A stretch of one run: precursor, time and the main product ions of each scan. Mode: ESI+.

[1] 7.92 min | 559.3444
m/z 284.2892; rel_int 38 | m/z 559.3447; rel_int 1000

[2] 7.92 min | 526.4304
m/z 81.0688; rel_int 276 | m/z 89.0586; rel_int 604 | m/z 103.0744; rel_int 594 | m/z 133.0858; rel_int 467 | m/z 161.1319; rel_int 293 | m/z 307.2626; rel_int 1000 | m/z 354.0807; rel_int 318 | m/z 393.2126; rel_int 322

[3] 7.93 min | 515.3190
m/z 95.0845; rel_int 18 | m/z 256.2599; rel_int 45 | m/z 283.2571; rel_int 41 | m/z 307.2634; rel_int 41 | m/z 512.5058; rel_int 24 | m/z 515.3177; rel_int 1000

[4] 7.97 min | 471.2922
m/z 80.9500; rel_int 120 | m/z 240.2318; rel_int 128 | m/z 248.9996; rel_int 125 | m/z 353.2651; rel_int 165 | m/z 354.0792; rel_int 118 | m/z 468.2807; rel_int 114 | m/z 471.2909; rel_int 1000

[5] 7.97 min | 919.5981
m/z 140.0639; rel_int 6 | m/z 307.2675; rel_int 10 | m/z 308.2673; rel_int 16 | m/z 919.5988; rel_int 1000

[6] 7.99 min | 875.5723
m/z 308.2658; rel_int 6 | m/z 875.5720; rel_int 1000

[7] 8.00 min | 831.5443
m/z 831.5442; rel_int 1000

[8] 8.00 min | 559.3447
m/z 559.3444; rel_int 1000 | m/z 559.8446; rel_int 760

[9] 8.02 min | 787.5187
m/z 787.5181; rel_int 1000

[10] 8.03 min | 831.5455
m/z 831.5464; rel_int 1000

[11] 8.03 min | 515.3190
m/z 109.0990; rel_int 37 | m/z 147.1155; rel_int 42 | m/z 256.2644; rel_int 119 | m/z 283.2635; rel_int 94 | m/z 513.5061; rel_int 55 | m/z 515.3165; rel_int 1000

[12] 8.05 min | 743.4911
m/z 743.4926; rel_int 1000

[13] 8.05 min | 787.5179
m/z 787.3977; rel_int 14 | m/z 787.5178; rel_int 1000

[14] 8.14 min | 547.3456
m/z 80.9479; rel_int 53 | m/z 283.2602; rel_int 136 | m/z 307.2625; rel_int 198 | m/z 547.3436; rel_int 1000

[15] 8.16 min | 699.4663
m/z 419.2230; rel_int 5 | m/z 699.4652; rel_int 1000

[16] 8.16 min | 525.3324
m/z 283.2617; rel_int 56 | m/z 523.3604; rel_int 1000 | m/z 525.3326; rel_int 471

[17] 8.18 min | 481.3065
m/z 80.9470; rel_int 59 | m/z 283.2629; rel_int 241 | m/z 284.2630; rel_int 83 | m/z 479.3321; rel_int 406 | m/z 481.3060; rel_int 1000

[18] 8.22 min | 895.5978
m/z 284.2622; rel_int 15 | m/z 895.5991; rel_int 1000

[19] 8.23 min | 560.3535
m/z 309.2782; rel_int 107 | m/z 310.2791; rel_int 25 | m/z 353.2993; rel_int 17 | m/z 560.3528; rel_int 1000

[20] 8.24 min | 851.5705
m/z 284.2619; rel_int 14 | m/z 659.2887; rel_int 10 | m/z 807.9984; rel_int 9 | m/z 851.5717; rel_int 1000

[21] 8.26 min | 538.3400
m/z 256.2594; rel_int 39 | m/z 282.2730; rel_int 20 | m/z 284.2901; rel_int 31 | m/z 309.2805; rel_int 120 | m/z 311.2942; rel_int 62 | m/z 329.0768; rel_int 20 | m/z 538.3393; rel_int 1000

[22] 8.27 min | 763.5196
m/z 283.2614; rel_int 7 | m/z 763.5186; rel_int 1000

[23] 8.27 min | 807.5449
m/z 256.8119; rel_int 22 | m/z 307.2628; rel_int 24 | m/z 807.5482; rel_int 1000

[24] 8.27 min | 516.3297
m/z 89.0593; rel_int 22 | m/z 133.0841; rel_int 15 | m/z 309.2776; rel_int 141 | m/z 310.2763; rel_int 17 | m/z 513.5095; rel_int 26 | m/z 516.3267; rel_int 1000

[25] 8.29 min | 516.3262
m/z 309.2766; rel_int 79 | m/z 513.4985; rel_int 52 | m/z 516.3254; rel_int 1000

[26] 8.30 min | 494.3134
m/z 79.0514; rel_int 27 | m/z 149.1309; rel_int 37 | m/z 309.2769; rel_int 99 | m/z 310.2808; rel_int 24 | m/z 494.3124; rel_int 1000

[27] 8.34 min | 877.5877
m/z 309.2791; rel_int 11 | m/z 310.2825; rel_int 7 | m/z 877.5879; rel_int 1000

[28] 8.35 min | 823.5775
m/z 309.2775; rel_int 86 | m/z 310.2819; rel_int 11 | m/z 823.5763; rel_int 1000

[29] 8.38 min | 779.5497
m/z 133.0841; rel_int 7 | m/z 309.2773; rel_int 65 | m/z 779.5504; rel_int 1000

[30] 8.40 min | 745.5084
m/z 310.2805; rel_int 6 | m/z 745.5081; rel_int 1000

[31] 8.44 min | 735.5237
m/z 133.0841; rel_int 38 | m/z 309.2811; rel_int 46 | m/z 354.0787; rel_int 48 | m/z 379.3188; rel_int 55 | m/z 401.2998; rel_int 36 | m/z 735.5223; rel_int 1000

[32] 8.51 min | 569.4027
m/z 132.9846; rel_int 36 | m/z 191.0310; rel_int 30 | m/z 284.3024; rel_int 60 | m/z 285.2972; rel_int 31 | m/z 311.2915; rel_int 89 | m/z 312.3268; rel_int 56 | m/z 567.3580; rel_int 35 | m/z 569.4026; rel_int 1000

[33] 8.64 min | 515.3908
m/z 184.8915; rel_int 25 | m/z 256.2635; rel_int 143 | m/z 257.2646; rel_int 30 | m/z 283.2613; rel_int 161 | m/z 284.2654; rel_int 54 | m/z 311.2917; rel_int 23 | m/z 512.5032; rel_int 118 | m/z 513.5054; rel_int 41 | m/z 515.3903; rel_int 1000

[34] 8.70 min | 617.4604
m/z 125.9923; rel_int 41 | m/z 311.9487; rel_int 35 | m/z 331.9528; rel_int 66 | m/z 351.9598; rel_int 41 | m/z 393.9691; rel_int 127 | m/z 413.9744; rel_int 87 | m/z 415.9735; rel_int 92 | m/z 455.9872; rel_int 129 | m/z 457.9805; rel_int 48 | m/z 475.9963; rel_int 142 | m/z 477.9884; rel_int 227 | m/z 540.0043; rel_int 678 | m/z 558.0172; rel_int 220 | m/z 617.4595; rel_int 1000

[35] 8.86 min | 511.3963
m/z 256.2610; rel_int 107 | m/z 257.2638; rel_int 15 | m/z 283.2624; rel_int 63 | m/z 284.2623; rel_int 16 | m/z 284.8180; rel_int 13 | m/z 508.3288; rel_int 18 | m/z 511.3967; rel_int 1000

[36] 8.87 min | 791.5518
m/z 788.5234; rel_int 17 | m/z 789.5364; rel_int 62 | m/z 791.5497; rel_int 1000

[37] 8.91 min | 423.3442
m/z 184.8869; rel_int 139 | m/z 284.8186; rel_int 49 | m/z 421.1945; rel_int 48 | m/z 423.3429; rel_int 1000

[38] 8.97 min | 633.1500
m/z 224.0607; rel_int 53 | m/z 225.0591; rel_int 25 | m/z 281.0500; rel_int 44 | m/z 287.0044; rel_int 29 | m/z 299.0619; rel_int 32 | m/z 301.0556; rel_int 22 | m/z 355.0750; rel_int 51 | m/z 356.0732; rel_int 40 | m/z 357.0645; rel_int 99 | m/z 358.0661; rel_int 43 | m/z 359.0278; rel_int 22 | m/z 361.0212; rel_int 30 | m/z 373.0980; rel_int 28 | m/z 633.1489; rel_int 1000

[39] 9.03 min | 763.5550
m/z 284.8119; rel_int 14 | m/z 763.5557; rel_int 1000

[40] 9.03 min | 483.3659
m/z 184.8902; rel_int 69 | m/z 200.1999; rel_int 56 | m/z 283.2584; rel_int 109 | m/z 483.3652; rel_int 1000

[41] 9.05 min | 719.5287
m/z 184.8862; rel_int 12 | m/z 719.5280; rel_int 1000

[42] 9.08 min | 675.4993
m/z 80.9469; rel_int 7 | m/z 675.5018; rel_int 1000

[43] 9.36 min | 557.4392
m/z 184.8868; rel_int 122 | m/z 284.8123; rel_int 86 | m/z 557.4387; rel_int 1000

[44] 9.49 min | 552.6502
m/z 184.8879; rel_int 83 | m/z 227.1993; rel_int 113 | m/z 283.2872; rel_int 47 | m/z 284.8109; rel_int 71 | m/z 296.2583; rel_int 74 | m/z 297.2925; rel_int 47 | m/z 311.2908; rel_int 48 | m/z 355.0610; rel_int 56 | m/z 550.6297; rel_int 1000

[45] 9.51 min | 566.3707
m/z 80.9467; rel_int 37 | m/z 140.0650; rel_int 37 | m/z 184.8872; rel_int 62 | m/z 281.2975; rel_int 43 | m/z 282.2803; rel_int 57 | m/z 283.2648; rel_int 92 | m/z 284.2933; rel_int 59 | m/z 284.8156; rel_int 66 | m/z 310.3116; rel_int 55 | m/z 311.2908; rel_int 53 | m/z 312.3370; rel_int 44 | m/z 564.6055; rel_int 43 | m/z 566.3710; rel_int 1000

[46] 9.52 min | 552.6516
m/z 227.1981; rel_int 119 | m/z 281.2943; rel_int 40 | m/z 282.2770; rel_int 225 | m/z 283.2703; rel_int 47 | m/z 295.2750; rel_int 49 | m/z 296.2579; rel_int 177 | m/z 297.2645; rel_int 47 | m/z 299.3034; rel_int 87 | m/z 299.3624; rel_int 44 | m/z 300.3112; rel_int 48 | m/z 313.2841; rel_int 70 | m/z 550.6265; rel_int 1000

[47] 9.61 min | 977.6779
m/z 140.0659; rel_int 20 | m/z 227.1998; rel_int 16 | m/z 228.2015; rel_int 20 | m/z 285.8129; rel_int 13 | m/z 344.7673; rel_int 14 | m/z 974.7123; rel_int 15 | m/z 977.6768; rel_int 1000

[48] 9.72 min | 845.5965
m/z 227.2000; rel_int 15 | m/z 228.2038; rel_int 9 | m/z 845.5974; rel_int 1000

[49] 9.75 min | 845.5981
m/z 173.0776; rel_int 6 | m/z 227.2009; rel_int 11 | m/z 284.8094; rel_int 13 | m/z 342.7687; rel_int 14 | m/z 808.0110; rel_int 7 | m/z 842.5370; rel_int 6 | m/z 845.5975; rel_int 1000

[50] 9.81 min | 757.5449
m/z 757.5448; rel_int 1000

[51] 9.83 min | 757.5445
m/z 284.8143; rel_int 5 | m/z 757.5446; rel_int 1000

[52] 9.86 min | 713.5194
m/z 713.5182; rel_int 1000

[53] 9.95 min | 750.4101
m/z 709.3807; rel_int 1000 | m/z 710.3848; rel_int 479 | m/z 711.3812; rel_int 499 | m/z 712.3844; rel_int 174

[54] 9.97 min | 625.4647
m/z 477.9921; rel_int 52 | m/z 540.0049; rel_int 124 | m/z 622.0292; rel_int 1000 | m/z 623.0322; rel_int 245 | m/z 625.4658; rel_int 242

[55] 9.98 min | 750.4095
m/z 709.3819; rel_int 1000 | m/z 710.3864; rel_int 402 | m/z 711.3798; rel_int 514 | m/z 712.3832; rel_int 221

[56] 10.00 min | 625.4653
m/z 477.9892; rel_int 46 | m/z 540.0058; rel_int 116 | m/z 622.0287; rel_int 1000 | m/z 623.0311; rel_int 249

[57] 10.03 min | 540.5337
m/z 184.8878; rel_int 96 | m/z 256.2628; rel_int 483 | m/z 257.2662; rel_int 119 | m/z 281.2913; rel_int 63 | m/z 282.2789; rel_int 300 | m/z 283.2629; rel_int 331 | m/z 284.2937; rel_int 389 | m/z 284.8162; rel_int 54 | m/z 285.3109; rel_int 53 | m/z 311.2954; rel_int 464 | m/z 312.3013; rel_int 96 | m/z 356.0966; rel_int 54 | m/z 371.1670; rel_int 70 | m/z 540.5379; rel_int 1000

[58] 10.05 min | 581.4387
m/z 80.9475; rel_int 78 | m/z 137.0593; rel_int 35 | m/z 184.8877; rel_int 54 | m/z 279.2738; rel_int 37 | m/z 280.2697; rel_int 48 | m/z 282.2805; rel_int 59 | m/z 284.8091; rel_int 44 | m/z 296.2536; rel_int 57 | m/z 310.3091; rel_int 57 | m/z 313.2828; rel_int 50 | m/z 324.2964; rel_int 42 | m/z 558.0156; rel_int 59 | m/z 579.3583; rel_int 53 | m/z 581.4374; rel_int 1000

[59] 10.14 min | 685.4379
m/z 190.9016; rel_int 102 | m/z 256.8242; rel_int 53 | m/z 284.8133; rel_int 69 | m/z 300.8066; rel_int 60 | m/z 683.4551; rel_int 72 | m/z 685.4364; rel_int 1000

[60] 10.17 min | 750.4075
m/z 90.9705; rel_int 56 | m/z 190.8994; rel_int 64 | m/z 198.8591; rel_int 66 | m/z 284.8161; rel_int 111 | m/z 299.1196; rel_int 62 | m/z 342.7749; rel_int 91 | m/z 416.1098; rel_int 56 | m/z 709.3821; rel_int 1000 | m/z 710.3845; rel_int 564 | m/z 711.3843; rel_int 636 | m/z 712.3848; rel_int 347

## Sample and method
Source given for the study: Marine Sediment
MS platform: impact
Study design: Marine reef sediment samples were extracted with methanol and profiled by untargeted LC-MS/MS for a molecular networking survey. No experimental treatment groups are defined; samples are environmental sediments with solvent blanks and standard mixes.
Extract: 50% methanol
Material: marine reef sediment
Method: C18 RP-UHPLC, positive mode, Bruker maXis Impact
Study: SEED Sediment Samples Dec 2018
Keywords: Marine Sediment, Reef, Soil
